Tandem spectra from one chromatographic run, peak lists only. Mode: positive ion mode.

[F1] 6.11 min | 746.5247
mz,intensity
117.0873,18
119.0855,9
120.0817,10
131.0667,100
132.0669,17
135.0784,10
175.1290,25
189.1076,11
247.1503,15
746.5222,14

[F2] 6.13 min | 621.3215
mz,intensity
162.0521,2
230.0385,100
231.0423,8
305.2061,2
337.1020,4
355.2616,2
413.2638,39
414.2734,5
431.2766,4
621.3221,28

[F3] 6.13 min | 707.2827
mz,intensity
163.0563,4
365.1327,100
365.2026,3
365.2294,5
366.1386,21
367.1464,3
367.2455,21
368.2413,5
397.2417,3
705.4586,3

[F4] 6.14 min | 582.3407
mz,intensity
146.0560,100
162.0515,6
174.0512,50
192.0618,50
193.0664,10
208.0571,7
337.1068,10
337.2534,6
355.2635,16
356.2582,8

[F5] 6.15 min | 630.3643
mz,intensity
120.0810,20
158.0834,23
227.1508,75
243.1469,20
261.1353,88
374.2217,100
375.2210,46
402.2169,58
403.2167,46
515.3005,20

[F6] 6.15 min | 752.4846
mz,intensity
335.2188,16
365.1315,16
365.2365,15
367.2489,13
437.1900,100
437.2506,12
438.1913,34
439.2206,11
679.4590,21
752.4846,99

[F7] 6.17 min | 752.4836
mz,intensity
132.0710,12
217.1194,11
262.1179,9
294.2029,9
298.1594,9
299.2639,9
365.1322,15
437.1920,40
679.4555,13
752.4829,100

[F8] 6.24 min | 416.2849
mz,intensity
100.0716,7
148.1154,6
158.9688,7
182.1220,7
187.1442,12
221.1507,10
357.2797,11
398.2576,7
414.2498,7
416.2839,100

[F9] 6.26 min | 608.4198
mz,intensity
337.1022,12
339.2654,7
357.2773,100
358.2803,27
359.2858,6
412.2722,7
449.2566,7
467.2662,5
599.9152,5
608.4202,23

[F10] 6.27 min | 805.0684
mz,intensity
357.2773,24
358.2820,7
375.2891,8
410.3246,14
415.2804,100
416.2848,19
433.2905,34
608.4187,30
608.9219,31
609.4227,13

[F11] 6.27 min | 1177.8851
mz,intensity
357.2766,100
358.2805,25
375.2871,42
376.2904,12
393.2973,7
767.5812,9
768.5817,4
785.5911,85
786.5944,46
787.5967,11

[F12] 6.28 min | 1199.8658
mz,intensity
415.2798,71
416.2835,19
417.2868,3
433.2896,21
434.2963,5
807.5721,100
808.5753,51
809.5758,12
810.5828,3

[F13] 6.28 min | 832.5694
mz,intensity
216.0597,5
229.0441,6
299.2555,63
300.2594,11
379.2179,6
422.2656,31
423.2687,7
440.2736,100
441.2741,27
442.2759,7

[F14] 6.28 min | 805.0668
mz,intensity
357.2778,20
375.2877,10
410.3268,7
413.2653,5
415.2798,100
416.2836,16
433.2903,33
608.4131,16
608.9211,13
609.4171,4

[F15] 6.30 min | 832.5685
mz,intensity
155.0057,5
229.0472,4
299.2549,48
300.2573,10
379.2191,6
422.2645,27
423.2658,5
440.2739,100
441.2731,22
442.2718,3

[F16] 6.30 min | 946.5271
mz,intensity
263.1353,42
462.2380,62
569.3318,54
570.3272,31
577.3038,68
716.4055,60
717.4026,44
831.4650,100
832.4641,50
946.5254,32

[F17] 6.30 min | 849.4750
mz,intensity
229.1501,22
287.1725,27
315.1682,36
462.2558,24
480.2443,100
481.2506,28
569.3273,20
621.3193,22
734.4083,32
735.4185,16

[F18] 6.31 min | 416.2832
mz,intensity
95.0785,24
135.1142,17
145.1061,18
171.1172,34
173.1299,20
316.2349,20
345.1714,20
413.2657,38
414.2669,100
416.2845,67

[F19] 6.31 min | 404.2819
mz,intensity
149.0563,21
163.0768,17
175.1405,22
189.1239,17
213.1639,24
229.1601,16
239.1429,16
355.2598,43
357.2788,100
373.2700,18

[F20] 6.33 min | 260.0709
mz,intensity
175.0388,23
200.0681,17
202.0277,17
203.0357,39
212.0658,22
216.0450,68
217.0502,15
230.0253,27
245.0471,100
246.0503,17

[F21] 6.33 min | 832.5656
mz,intensity
155.0063,20
229.0449,16
299.2571,30
300.2602,19
365.1322,10
422.2666,29
423.2589,10
440.2759,100
441.2636,42
442.2786,16

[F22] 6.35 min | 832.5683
mz,intensity
155.0067,18
173.0167,25
216.0594,11
229.0455,17
299.2541,82
300.2528,12
357.2887,10
422.2637,34
440.2744,100
441.2684,51

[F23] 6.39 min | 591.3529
mz,intensity
116.0653,15
188.1408,35
222.1259,56
335.2089,100
336.2135,12
337.0974,20
363.2054,35
476.2891,10
575.3267,10
591.3505,8

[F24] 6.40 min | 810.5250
mz,intensity
192.0641,9
275.0546,8
324.2935,7
337.1019,44
475.7778,9
497.2722,7
497.3068,12
499.3391,12
672.2853,7
810.5230,100

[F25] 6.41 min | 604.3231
mz,intensity
146.0563,11
174.0558,6
192.0585,6
214.0448,98
215.0436,10
337.1003,19
413.2636,31
414.2673,12
431.2806,13
604.3248,100

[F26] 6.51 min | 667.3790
mz,intensity
207.0059,2
317.0599,2
335.2126,2
337.1031,100
337.1517,3
338.1084,23
353.2643,54
354.2631,10
355.2620,2
578.7939,2

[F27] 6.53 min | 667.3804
mz,intensity
243.1443,2
337.1029,100
338.1049,18
339.1067,5
349.2337,3
353.0872,4
353.2261,4
353.2651,38
354.2675,9
355.2764,3

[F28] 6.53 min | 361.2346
mz,intensity
45.9225,3
99.0398,3
105.0290,100
106.0312,6
121.0584,3
137.0569,24
163.0722,48
164.0742,6
165.0803,5
193.0334,3

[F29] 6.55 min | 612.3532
mz,intensity
116.0445,7
135.1127,7
161.1289,7
162.0513,100
163.0549,17
190.0474,45
208.0581,77
337.1007,12
365.1288,8
371.2934,17

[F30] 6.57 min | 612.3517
mz,intensity
151.1062,11
162.0513,100
163.0573,10
190.0490,46
191.0401,10
208.0567,51
209.0603,17
337.1022,9
337.2433,11
369.2802,10

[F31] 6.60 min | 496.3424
mz,intensity
98.9795,6
124.9947,6
149.1385,6
184.0709,100
185.0725,9
188.1414,8
222.1258,19
223.1267,9
299.2620,19
335.2078,7

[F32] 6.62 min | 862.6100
mz,intensity
117.0889,11
131.0665,100
132.0672,12
175.1304,29
189.1109,19
233.1706,21
247.1529,13
305.1980,20
691.1859,12
862.6016,47

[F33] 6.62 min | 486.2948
mz,intensity
176.9854,10
188.1339,9
283.0539,10
313.2712,100
313.3502,9
314.2801,35
315.2821,9
332.2850,10
441.2393,48
484.3141,9

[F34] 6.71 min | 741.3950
mz,intensity
335.2246,1
337.0537,1
337.1016,100
338.1044,21
339.1080,2
365.1332,1
427.2812,10
428.2384,1
428.2838,2
430.2776,2

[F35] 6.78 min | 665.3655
mz,intensity
337.1019,50
338.1051,9
339.1088,2
349.2317,7
350.2368,3
351.2473,100
352.2497,22
353.0936,2
353.2590,6
663.4343,2

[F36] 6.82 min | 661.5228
mz,intensity
149.1280,9
261.2192,25
279.2289,100
280.2325,14
297.2415,18
298.2445,8
337.0998,41
347.2173,8
351.2484,34
365.1315,8

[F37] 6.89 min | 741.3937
mz,intensity
337.1022,100
338.1054,19
339.1054,4
427.2784,12
428.2805,3

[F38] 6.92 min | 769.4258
mz,intensity
337.0979,6
363.2069,5
364.2458,4
365.1329,100
366.1352,17
367.1368,7
367.2093,5
427.2825,16
447.0924,4
767.5157,3

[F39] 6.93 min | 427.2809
mz,intensity
96.0432,6
133.0990,7
145.0988,6
149.0939,7
187.1409,5
189.1250,6
247.1599,5
306.0886,6
368.7537,6
427.2836,100

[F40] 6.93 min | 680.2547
mz,intensity
204.0865,2
243.0957,2
337.1034,46
338.1050,7
365.1336,100
366.1360,23
367.1399,4
525.3295,1

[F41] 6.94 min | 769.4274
mz,intensity
95.0800,25
337.1002,23
345.2585,13
365.1307,100
366.1367,20
366.2340,11
367.1391,11
374.2486,11
427.2813,15
452.2776,17

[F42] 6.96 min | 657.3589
mz,intensity
98.9765,39
109.0234,28
173.0177,41
207.0045,86
243.0241,69
279.2264,40
281.0398,45
317.0589,100
337.1003,32
339.1070,30

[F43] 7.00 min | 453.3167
mz,intensity
115.0330,16
137.0557,4
276.1964,2
321.2340,2
323.3188,2
337.2050,5
355.2123,5
399.3271,4
400.2948,2
453.3166,100

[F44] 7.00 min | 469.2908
mz,intensity
81.0549,6
98.9809,58
109.0975,6
119.0880,5
137.0563,15
155.0070,100
191.0988,7
229.0378,5
327.2993,7
355.2146,6

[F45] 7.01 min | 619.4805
mz,intensity
281.2406,8
301.2445,8
303.2165,9
321.2355,100
322.2435,19
339.2400,16
341.2328,6
357.2456,59
358.2508,14
619.4769,19

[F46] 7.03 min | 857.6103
mz,intensity
155.0088,5
197.1122,5
337.1060,14
338.1047,16
339.1197,6
427.2717,5
453.3163,100
454.3155,18
540.3671,5
611.2932,5

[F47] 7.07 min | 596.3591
mz,intensity
133.0963,8
146.0571,26
174.0523,15
180.1035,8
192.0654,14
301.1456,8
337.0992,100
338.1000,14
355.2098,10
479.1295,13

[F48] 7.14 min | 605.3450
mz,intensity
190.1272,4
291.2251,16
292.2304,10
337.1024,100
337.1931,4
338.1053,31
339.1100,7
365.1370,8
433.2006,4
491.2646,5

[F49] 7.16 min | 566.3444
mz,intensity
146.0557,100
147.1331,9
174.0491,60
181.1210,11
192.0617,60
213.0034,11
337.1045,24
338.1096,11
357.2784,33
566.3428,11

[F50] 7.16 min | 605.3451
mz,intensity
82.9349,3
123.1117,3
131.0668,5
138.1199,3
256.0939,3
291.2298,10
337.1028,100
338.1028,22
339.1136,3
365.1334,7

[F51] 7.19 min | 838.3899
mz,intensity
166.0842,4
244.1256,6
245.1320,5
337.0974,9
365.1325,5
371.2943,9
539.2682,5
540.2699,5
817.4185,7
838.3854,100

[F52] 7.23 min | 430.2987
mz,intensity
95.0785,7
149.0941,10
150.0990,7
154.9848,8
160.1120,7
175.0541,6
199.1149,7
203.1734,7
410.7924,8
430.2967,100

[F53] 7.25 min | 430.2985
mz,intensity
109.0943,22
144.0771,24
149.0937,31
161.1306,28
163.0417,18
173.0711,19
175.1463,35
350.3372,20
427.2946,18
430.2947,100

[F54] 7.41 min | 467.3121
mz,intensity
113.0092,8
152.0820,7
161.1331,7
167.0208,7
181.1556,7
203.1816,7
277.0893,7
292.1820,7
317.2501,16
467.3140,100

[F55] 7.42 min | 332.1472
mz,intensity
91.0514,2
95.0856,2
105.0288,78
106.0334,5
106.0536,2
107.0827,2
149.0560,100
150.0603,11
203.1768,2
240.2744,2

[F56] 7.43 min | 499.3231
mz,intensity
109.0924,7
123.0359,7
139.1115,7
157.0619,11
159.0547,7
219.1790,8
251.1025,7
439.2101,7
485.3135,7
499.3235,100

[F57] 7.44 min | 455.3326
mz,intensity
112.9943,6
115.0327,23
119.0838,4
133.0562,4
149.0910,7
149.1254,4
357.2260,5
363.2923,4
435.2908,4
455.3311,100

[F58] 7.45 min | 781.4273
mz,intensity
337.1009,48
338.1056,8
366.1014,3
455.3331,42
456.3400,11
457.3356,4
466.2975,4
467.3123,100
468.3119,26
469.3232,6

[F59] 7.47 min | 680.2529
mz,intensity
337.1009,45
338.1062,10
365.1335,100
366.1375,25
367.1347,3

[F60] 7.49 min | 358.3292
mz,intensity
105.0293,100
106.0342,8
163.0709,46
305.2267,19
321.2054,11
323.2397,14
339.2202,8
340.2200,8
341.2540,14
342.2538,8

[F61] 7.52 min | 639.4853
mz,intensity
321.2059,7
337.1014,100
338.1054,19
339.2205,34
357.2282,69
358.2354,8
375.2409,51
376.2480,12
637.3801,5
639.4814,22

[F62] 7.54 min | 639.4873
mz,intensity
323.2371,6
337.1024,100
338.1070,24
339.2153,11
357.2302,19
358.2369,11
375.2414,30
376.2431,6
637.3491,7
637.4661,8

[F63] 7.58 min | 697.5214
mz,intensity
89.0543,2
133.0968,3
163.0741,3
169.0186,2
311.2033,2
337.1006,6
524.5038,2
597.1293,3
695.4459,2
697.5222,100

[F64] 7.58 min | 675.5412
mz,intensity
163.0710,10
243.2088,5
261.2161,10
279.2280,31
280.2314,8
297.2387,8
311.2565,4
337.1026,59
365.1334,100
366.1370,5

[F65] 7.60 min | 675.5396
mz,intensity
135.1173,4
149.0565,4
163.0745,17
261.2164,8
279.2296,54
280.2353,8
297.2413,8
329.2704,6
337.1027,43
365.1324,100

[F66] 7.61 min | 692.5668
mz,intensity
123.1120,19
261.2212,34
279.2303,100
280.2331,21
297.2416,38
329.2718,16
337.0987,34
338.1069,19
365.1369,27
690.4240,15

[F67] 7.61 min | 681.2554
mz,intensity
280.2322,2
337.1026,47
338.1060,12
365.1342,100
366.1383,26
367.1382,4

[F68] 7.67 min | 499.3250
mz,intensity
97.0970,8
98.9787,35
155.0074,100
162.0535,10
164.9175,10
173.0164,8
229.0428,7
497.3198,19
497.3698,9
499.3214,31

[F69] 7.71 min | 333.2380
mz,intensity
91.0514,2
105.0286,100
106.0303,8
149.0560,95
150.0577,11
151.0619,2
215.0331,2
231.0912,2
239.0886,2
240.2643,3

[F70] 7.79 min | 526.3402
mz,intensity
87.0431,51
168.0477,51
184.0747,65
199.0956,59
249.1865,47
273.1218,69
275.9345,48
456.8081,52
470.9484,47
526.3396,100

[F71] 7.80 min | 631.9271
mz,intensity
117.0868,27
175.1313,11
223.0487,10
233.1696,13
333.2385,25
337.1018,100
365.1396,25
375.1936,10
389.2446,10
621.4310,10

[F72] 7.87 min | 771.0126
mz,intensity
115.0689,13
177.1141,9
337.1024,100
338.1056,19
357.7700,8
363.1624,11
365.1298,15
457.2817,10
634.4283,9
768.4938,11

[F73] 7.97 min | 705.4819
mz,intensity
163.0728,6
233.1708,6
279.2298,16
297.2390,21
315.2478,5
337.0981,7
357.2790,7
365.1346,100
366.1284,11
391.2732,6

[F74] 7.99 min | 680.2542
mz,intensity
117.0856,1
243.0972,1
337.1007,29
338.1053,7
339.1111,1
365.1338,100
366.1374,24
367.1403,2
389.2357,1

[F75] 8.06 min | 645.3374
mz,intensity
149.0573,14
150.0613,3
217.1301,3
331.2220,34
332.2220,6
335.2521,20
336.2503,4
337.1029,100
338.1071,19
365.1331,3

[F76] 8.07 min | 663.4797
mz,intensity
335.2455,9
337.1017,100
338.1067,26
349.1605,11
349.2310,11
349.2981,12
365.1509,10
395.2685,8
661.4587,19
663.4730,68

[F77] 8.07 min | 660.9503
mz,intensity
175.1284,24
291.2250,10
327.2544,9
336.2574,12
337.1022,100
338.0999,20
348.2886,33
389.2478,12
658.4626,9
660.9437,9

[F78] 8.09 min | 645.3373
mz,intensity
149.0554,6
331.2221,30
332.2227,4
333.2758,6
334.2808,2
335.2524,10
336.2607,3
337.1031,100
338.1047,18
339.1097,5

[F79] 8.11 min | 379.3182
mz,intensity
123.0414,100
123.1281,8
124.0426,13
124.0834,8
137.0586,9
139.0737,10
168.9457,8
172.1080,8
251.0390,8
295.1404,13

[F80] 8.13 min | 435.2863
mz,intensity
109.0985,14
112.9962,100
123.0397,9
136.1131,8
149.1288,10
151.0634,7
158.0925,9
169.0231,62
241.0635,11
433.3340,11

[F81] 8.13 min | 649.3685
mz,intensity
335.2532,14
336.2562,2
337.1024,100
338.1055,18
339.1068,2

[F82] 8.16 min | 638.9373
mz,intensity
175.1295,15
233.1743,27
277.2164,17
278.2199,16
309.2441,23
331.2201,100
332.2284,20
333.2731,17
337.1025,50
637.4232,15

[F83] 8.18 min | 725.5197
mz,intensity
115.0692,13
133.0830,24
139.1052,11
233.1762,23
257.1711,13
337.1070,23
338.0955,14
449.2564,11
505.3391,13
725.5153,100

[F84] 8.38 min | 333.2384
mz,intensity
91.0423,2
105.0287,81
106.0308,9
125.1041,2
149.0562,100
150.0568,15
163.0933,2
201.0110,1
240.0542,2
261.1110,2

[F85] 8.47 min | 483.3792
mz,intensity
165.0868,8
176.1186,7
191.1400,8
191.1786,7
287.2729,8
322.2499,6
337.1032,29
401.2687,8
481.3571,18
483.3809,100

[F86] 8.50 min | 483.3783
mz,intensity
140.0664,33
167.0750,14
171.1103,14
229.1617,14
321.2772,36
337.1005,49
338.1037,44
453.3792,15
481.3693,66
483.3846,100

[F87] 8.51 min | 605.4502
mz,intensity
133.0983,4
145.0958,5
291.1865,4
322.2343,6
325.2092,100
326.2140,20
337.1019,12
340.2381,6
367.3141,4
603.3930,5

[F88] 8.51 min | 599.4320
mz,intensity
101.0550,10
303.2134,12
305.1404,10
319.1906,23
321.2242,49
337.2058,100
339.2330,16
355.2134,19
356.2284,21
357.2504,14

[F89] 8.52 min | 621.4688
mz,intensity
307.2204,5
308.2252,1
309.1254,1
337.1039,1
337.2343,31
338.2347,5
339.2375,1
365.1337,1
619.3890,1
621.4691,100

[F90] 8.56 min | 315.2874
mz,intensity
93.0656,28
95.0820,14
97.0966,13
105.0291,97
107.0817,13
121.0965,11
135.1123,18
149.0563,100
150.0625,9
153.1232,9

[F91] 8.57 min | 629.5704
mz,intensity
121.0973,10
123.1150,8
135.1137,12
163.1448,8
247.2390,47
248.2414,12
265.2494,65
266.2537,21
297.2759,100
298.2781,15

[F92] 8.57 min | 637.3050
mz,intensity
325.2054,19
337.0207,21
393.0847,45
394.0856,11
469.1124,9
525.1802,40
526.1889,16
581.2407,100
582.2468,33
637.3029,40

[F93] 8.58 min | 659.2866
mz,intensity
89.0567,4
231.1450,4
261.2302,4
337.1185,3
447.2935,4
582.2498,8
583.2449,12
638.3060,5
639.3020,7
659.2845,100

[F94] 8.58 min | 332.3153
mz,intensity
77.0313,4
95.0798,4
105.0292,89
106.0325,6
107.0785,4
111.0758,4
135.1092,5
149.0561,100
150.0578,11
247.2391,6

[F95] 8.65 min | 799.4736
mz,intensity
184.0763,18
224.8654,11
337.1015,65
338.1060,16
365.1315,16
481.3622,10
483.3875,11
485.3614,100
486.3584,47
543.8763,12

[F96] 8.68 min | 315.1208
mz,intensity
77.0377,5
105.0285,100
106.0327,13
107.0814,5
149.0550,71
151.0091,5
173.0947,4
229.1430,4
230.1398,5
231.1259,5

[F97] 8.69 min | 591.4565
mz,intensity
117.0860,8
131.0665,9
139.0307,10
157.1275,10
321.2387,10
337.1036,22
465.2745,14
479.3684,9
505.3412,14
591.4564,100

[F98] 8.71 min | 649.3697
mz,intensity
335.2538,53
336.2575,10
337.1029,100
337.2594,1
338.1066,17
339.1071,2

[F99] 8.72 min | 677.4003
mz,intensity
335.2531,34
336.2569,7
337.1029,41
337.2596,1
338.1054,7
363.2501,14
364.2507,4
365.1348,100
366.1384,17
367.1411,2

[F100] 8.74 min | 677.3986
mz,intensity
243.0965,2
335.2536,17
336.2564,4
337.1031,70
338.1053,15
339.1118,2
363.2483,8
364.2516,2
365.1342,100
366.1398,17

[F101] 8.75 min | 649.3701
mz,intensity
335.2521,10
336.2567,2
337.1028,100
338.1059,14
339.1068,2

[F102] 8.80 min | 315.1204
mz,intensity
80.0532,6
105.0294,100
105.0661,7
106.0300,12
118.0535,6
123.1133,6
132.0503,5
149.0563,98
149.0859,5
150.0633,5

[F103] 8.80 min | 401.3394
mz,intensity
109.0598,4
137.0560,100
139.0677,3
145.0600,3
145.0964,3
151.0712,4
163.0731,13
176.0711,3
177.0882,41
191.1089,6

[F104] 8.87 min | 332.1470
mz,intensity
77.0302,1
93.0661,2
104.9236,1
105.0289,78
105.0655,3
106.0280,3
149.0562,100
149.1046,1
149.1481,1
150.0599,11

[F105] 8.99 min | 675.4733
mz,intensity
133.0820,3
149.0560,2
163.0754,4
175.1314,3
233.1755,2
337.1028,50
338.0995,2
365.1342,100
673.4677,6
675.4828,10

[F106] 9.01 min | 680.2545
mz,intensity
337.1033,48
338.1082,9
339.1079,2
365.1343,100
366.1362,24
367.1393,3
677.4940,2

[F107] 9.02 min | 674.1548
mz,intensity
117.0990,23
149.0539,24
163.0731,100
175.1284,48
233.1713,19
291.2170,16
297.2347,15
337.1028,91
365.1344,92
671.4531,16

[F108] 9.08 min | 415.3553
mz,intensity
123.0796,7
145.0963,4
151.0717,100
152.0751,24
162.0641,4
163.1078,5
165.0878,5
173.0966,5
177.0898,8
191.1044,20

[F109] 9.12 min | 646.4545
mz,intensity
115.0718,10
117.0867,20
173.1088,6
175.1305,11
233.1700,9
337.1029,100
365.1369,9
371.2413,6
505.3285,7
621.4305,9

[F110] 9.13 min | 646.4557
mz,intensity
115.0715,11
117.0865,26
149.0567,8
175.1315,15
233.1742,10
337.1020,100
365.1384,8
371.2430,7
505.3220,10
643.4555,7

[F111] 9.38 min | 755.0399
mz,intensity
115.0717,38
117.0880,71
157.1190,41
175.1301,100
215.1393,38
233.1718,79
389.2472,38
447.2929,49
505.3380,44
563.3787,41

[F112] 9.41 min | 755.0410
mz,intensity
115.0723,55
117.0867,89
157.1183,43
175.1310,68
233.1728,100
244.1619,56
291.2128,75
349.2569,55
389.2492,42
447.2941,39

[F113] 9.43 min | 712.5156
mz,intensity
99.0730,21
117.0876,100
133.0801,31
157.1189,61
175.1314,92
233.1727,77
291.2141,24
337.1010,23
366.1389,28
562.3849,21

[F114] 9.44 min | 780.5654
mz,intensity
117.0866,28
133.0818,20
157.1203,38
159.1361,16
175.1297,53
233.1735,26
337.1033,100
338.1131,17
468.3506,41
469.3641,15

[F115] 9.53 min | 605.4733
mz,intensity
165.0911,2
307.2231,23
308.2231,5
321.2400,13
322.2475,3
337.1046,6
521.3199,2
576.8874,2
603.4157,3
605.4745,100

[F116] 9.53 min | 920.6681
mz,intensity
115.0713,100
117.0872,52
175.1319,85
177.1164,28
233.1732,34
244.1687,41
291.2218,32
355.2342,31
453.2933,25
920.6666,56

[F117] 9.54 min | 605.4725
mz,intensity
159.1000,1
184.8837,2
233.1703,1
307.2209,27
308.2280,4
321.2378,11
322.2430,2
323.2462,1
337.1052,4
605.4724,100

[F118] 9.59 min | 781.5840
mz,intensity
115.0711,25
117.0865,46
175.1296,69
215.1631,27
233.1731,100
244.1607,30
291.2173,50
465.3656,26
505.3367,29
621.4190,28

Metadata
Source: Mus musculus
Mass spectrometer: maXis
This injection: strain: C57BL/6NHsd; material: feces
Project: Letrozole Treated Mice Fecal Metabolome
